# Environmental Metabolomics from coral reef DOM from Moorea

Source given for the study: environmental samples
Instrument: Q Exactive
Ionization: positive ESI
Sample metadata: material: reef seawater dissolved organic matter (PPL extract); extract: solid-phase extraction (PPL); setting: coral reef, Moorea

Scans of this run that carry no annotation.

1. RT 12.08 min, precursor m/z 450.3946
vs above 60% of base peak:
186.1491
s 25-60%:
154.1228
m 5-25%:
109.1012
w below 5%:
95.0859; 119.0855; 136.1120; 137.0963; 418.3687

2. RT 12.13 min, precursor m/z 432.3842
vs above 60% of base peak:
119.0857; 136.1123
s 25-60%:
93.0700; 151.1120; 168.1385
m 5-25%:
91.0543; 95.0856; 400.3574
w below 5%:
79.0546; 81.0701; 105.0701; 107.0856; 108.0812; 109.0649; 109.1014; 110.0966; 117.0699; 121.1013; 123.0806; 125.0963; 133.1014; 138.1276

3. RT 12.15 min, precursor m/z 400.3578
vs above 60% of base peak:
119.0857
s 25-60%:
136.1123
m 5-25%:
91.0543; 93.0700
w below 5%:
81.0702; 95.0856; 117.0697; 282.2802

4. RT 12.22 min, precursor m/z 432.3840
vs above 60% of base peak:
119.0856; 136.1122
s 25-60%:
93.0700; 151.1119; 168.1385
m 5-25%:
91.0543; 95.0855; 107.0857; 138.1278; 400.3577
w below 5%:
81.0701; 108.0810; 109.0647; 109.1014; 110.0965; 117.0699; 121.1013; 123.0805; 125.0963; 133.1012; 282.2794; 308.2939

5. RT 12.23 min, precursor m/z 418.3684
vs above 60% of base peak:
154.1228
s 25-60%:
93.0700; 119.0857; 136.1122
m 5-25%:
81.0701; 91.0544; 95.0856; 109.1013; 110.0964; 137.0963; 282.2792
w below 5%:
83.0857; 85.0650; 97.1013; 107.0856; 111.0806; 121.1017; 123.1170; 135.1168; 137.1329; 149.1326; 265.2534

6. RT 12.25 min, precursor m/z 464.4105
vs above 60% of base peak:
168.1385; 200.1647
s 25-60%:
136.1122
m 5-25%:
81.0701; 119.0857; 432.3857
w below 5%:
91.0543; 93.0700; 95.0857; 107.0857; 109.1009; 110.0968; 133.1011; 151.1123; 269.2288; 286.0446; 376.1240; 458.5057

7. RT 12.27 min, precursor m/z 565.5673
vs above 60% of base peak:
282.2791; 310.3103
s 25-60%:
281.2951; 309.3264
m 5-25%:
299.3055; 327.3370; 565.5665

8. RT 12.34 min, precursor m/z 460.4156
vs above 60% of base peak:
93.0700; 133.1013
s 25-60%:
151.1119; 168.1386; 310.3102
m 5-25%:
81.0701; 91.0543; 105.0703; 109.1015; 110.0967; 150.1280; 293.2837
w below 5%:
80.9634; 83.0858; 95.0858; 97.1015; 98.0966; 107.0858; 123.1167; 135.1169; 194.1566; 275.2753

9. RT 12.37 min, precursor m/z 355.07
vs above 60% of base peak:
91.0575; 285.0100
s 25-60%:
355.0700
m 5-25%:
82.9451; 90.9768; 103.0754; 268.9791; 303.0204
w below 5%:
110.0060; 114.0735

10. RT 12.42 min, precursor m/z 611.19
vs above 60% of base peak:
91.0575; 356.0704
s 25-60%:
239.0950; 285.0094; 286.0098; 299.0612; 300.0620; 355.0701
m 5-25%:
149.0450; 167.0557; 221.0843; 225.0429; 240.0960; 268.9793; 374.0815; 418.9946; 419.9957
w below 5%:
92.0567; 114.0739; 344.9773; 373.0834; 531.3852

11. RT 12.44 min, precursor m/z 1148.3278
vs above 60% of base peak:
91.0574; 285.0093; 299.0616; 355.0702; 359.0292
s 25-60%:
167.0553; 300.0628; 356.0726; 357.0695
m 5-25%:
149.0450; 223.0646; 225.0421; 268.9793; 286.0092; 287.0080; 301.0602; 360.0286; 361.0266; 371.1027; 429.0889; 430.0896; 431.0877

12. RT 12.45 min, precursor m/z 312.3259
vs above 60% of base peak:
312.3266
m 5-25%:
88.0758
w below 5%:
90.9766; 102.0918; 107.9669; 271.3202

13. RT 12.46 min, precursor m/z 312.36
vs above 60% of base peak:
312.3616
w below 5%:
90.9768; 102.0918; 107.9669; 158.9642

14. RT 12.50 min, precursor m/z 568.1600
vs above 60% of base peak:
181.0713; 344.9761; 519.1021
s 25-60%:
163.0609; 297.0467; 299.0626; 415.0366
m 5-25%:
91.0576; 149.0446; 158.9643; 167.0556; 167.9057; 226.2547; 237.0791; 250.1324; 281.0548

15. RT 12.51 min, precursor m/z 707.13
vs above 60% of base peak:
707.1338
s 25-60%:
154.1231; 186.1488
m 5-25%:
91.0577; 141.8350; 167.0547; 187.1525; 288.0080; 301.0591; 357.0681; 358.0679; 383.9832; 480.0688

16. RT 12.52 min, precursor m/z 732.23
vs above 60% of base peak:
237.0795
m 5-25%:
91.0575; 167.0558; 186.1491; 285.0099; 299.0616; 355.0709; 359.0292; 429.0891
w below 5%:
107.0523; 149.0448; 154.1229; 163.0604; 181.0712; 187.1532; 223.0636; 225.0432; 239.0958; 311.0991; 327.0933; 341.0167; 342.9974

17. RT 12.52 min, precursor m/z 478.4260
vs above 60% of base peak:
182.1543; 214.1803
m 5-25%:
81.0702; 446.4021
w below 5%:
84.0808; 93.0704; 95.0858; 96.0444; 135.1170; 147.1168; 168.1400

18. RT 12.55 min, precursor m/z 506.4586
vs above 60% of base peak:
168.1387; 338.3417; 488.4466
s 25-60%:
93.0699; 107.0857; 109.1016; 133.1018; 151.1119
m 5-25%:
81.0703; 83.0859; 85.1015; 95.0855; 97.1014; 105.0702; 109.0655; 135.1167; 150.1278; 188.0819; 321.3154; 371.1634; 375.7655; 489.5243

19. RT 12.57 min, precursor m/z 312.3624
vs above 60% of base peak:
312.3618
w below 5%:
90.9768; 107.9668; 158.9643; 271.3188

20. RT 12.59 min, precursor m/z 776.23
vs above 60% of base peak:
91.0574; 285.0096; 299.0614; 355.0703; 359.0288
s 25-60%:
167.0556; 223.0639; 225.0431
m 5-25%:
114.0734; 149.0450; 239.0953; 268.9783; 281.0505; 283.0304; 297.0822; 303.0197; 342.9977; 344.9769; 371.1017; 373.0810; 415.0374; 429.0891

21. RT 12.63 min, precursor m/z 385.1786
vs above 60% of base peak:
385.1787
m 5-25%:
268.2638
w below 5%:
76.9227; 86.0498; 89.8907; 291.0039

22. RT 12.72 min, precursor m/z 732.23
vs above 60% of base peak:
237.0795
m 5-25%:
91.0575; 154.1233; 186.1492; 299.0612; 311.1006; 355.0701
w below 5%:
181.0715; 187.1523; 223.0642; 225.0435; 238.0799; 239.0768; 285.0094; 359.0288; 373.0789; 429.0888

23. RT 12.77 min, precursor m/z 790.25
vs above 60% of base peak:
91.0575; 237.0797; 285.0099; 299.0618; 355.0706; 359.0294
s 25-60%:
167.0557; 225.0435
m 5-25%:
149.0451; 223.0641; 227.0222; 239.0965; 268.9779; 281.0514; 283.0308; 303.0201; 342.9976; 344.9775; 371.1021; 373.0830; 415.0367; 429.0892

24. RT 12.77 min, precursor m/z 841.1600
vs above 60% of base peak:
841.1550
s 25-60%:
91.0575
m 5-25%:
93.0547; 167.0559; 227.2010; 357.0669
w below 5%:
79.8969; 107.1155; 201.0826; 228.2064; 303.2102; 322.1429; 354.2983; 477.0092

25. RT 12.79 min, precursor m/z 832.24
vs above 60% of base peak:
299.0618; 355.0707
s 25-60%:
91.0575; 167.0557; 225.0434; 239.0954; 285.0096
m 5-25%:
149.0454; 221.0838; 268.9789; 281.0519; 344.9770; 359.0288; 373.0816; 415.0380; 418.9941; 429.0889
w below 5%:
210.1856; 227.0226; 283.0300; 303.0200; 341.0180

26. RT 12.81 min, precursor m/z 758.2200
vs above 60% of base peak:
299.0617
s 25-60%:
91.0575; 167.0557; 359.0292
m 5-25%:
149.0452; 221.0848; 225.0434; 239.0953; 281.0511; 283.0305; 285.0099; 344.9771; 355.0707; 415.0374; 429.0887; 503.1080
w below 5%:
114.0734; 227.0228; 324.9872; 341.0193; 342.9975; 447.3478

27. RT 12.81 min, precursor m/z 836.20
vs above 60% of base peak:
91.0576; 167.0557; 299.0620; 355.0708
s 25-60%:
223.0641; 225.0433; 239.0956; 285.0097; 359.0294; 418.9955; 475.0041
m 5-25%:
149.0452; 237.0802; 281.0511; 344.9768; 357.0681; 400.9854; 415.0359; 429.0892; 489.0573; 493.0161; 563.0747

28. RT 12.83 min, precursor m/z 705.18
vs above 60% of base peak:
91.0575; 285.0098; 299.0619; 355.0706; 356.0715
s 25-60%:
167.0557; 223.0642; 225.0429; 286.0099; 300.0622; 359.0288; 360.0296
m 5-25%:
149.0453; 168.0560; 224.0650; 226.0430; 268.9785; 371.1019; 372.1021; 374.0821; 429.0898; 430.0899

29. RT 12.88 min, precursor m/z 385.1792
vs above 60% of base peak:
385.1785
m 5-25%:
268.2639
w below 5%:
81.1239; 87.6503; 88.4924; 97.7079; 112.6114; 150.2496

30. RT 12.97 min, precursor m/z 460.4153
vs above 60% of base peak:
119.0856; 136.1122
s 25-60%:
93.0700; 151.1119; 168.1385
m 5-25%:
91.0543; 95.0857; 138.1279; 428.3883
w below 5%:
79.0543; 81.0699; 107.0855; 109.0647; 109.1007; 110.0962; 117.0698; 121.1009; 125.0960; 310.3086; 447.3463

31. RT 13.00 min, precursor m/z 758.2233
vs above 60% of base peak:
299.0616
s 25-60%:
91.0575; 167.0559; 239.0956; 359.0289
m 5-25%:
149.0451; 221.0849; 225.0431; 281.0500; 283.0310; 285.0097; 344.9770; 355.0709; 415.0356; 429.0889; 503.1069
w below 5%:
109.1018; 114.0741; 120.8498; 151.1122; 156.1748; 324.9873

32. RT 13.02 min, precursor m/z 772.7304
vs above 60% of base peak:
210.1855
m 5-25%:
227.2122; 474.4310; 491.4569
w below 5%:
81.0699; 95.0856

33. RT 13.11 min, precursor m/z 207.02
vs above 60% of base peak:
115.9643
s 25-60%:
133.9748
m 5-25%:
116.9722; 156.9909; 165.9910; 184.0018
w below 5%:
142.9755; 149.0236; 165.1143

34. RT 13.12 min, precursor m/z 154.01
vs above 60% of base peak:
84.9599; 90.0008; 101.0114; 112.9667
s 25-60%:
89.0021; 99.0062; 113.0166; 130.9775
m 5-25%:
89.9508; 98.0075; 99.9871; 102.9704; 112.0180; 112.9783; 113.9637; 117.9595; 119.9573; 130.9890; 137.9678; 141.9590; 142.9731; 148.9769

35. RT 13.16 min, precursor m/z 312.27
vs above 60% of base peak:
248.9007; 312.2684
s 25-60%:
192.9110; 266.9113
m 5-25%:
84.9599; 174.9004; 210.9215; 219.9101; 220.9061; 230.8897; 238.9167; 247.9038; 265.9145; 271.9167
w below 5%:
102.9706; 191.9143; 202.8945; 209.9247; 233.8766; 237.9105; 261.8703; 288.9275
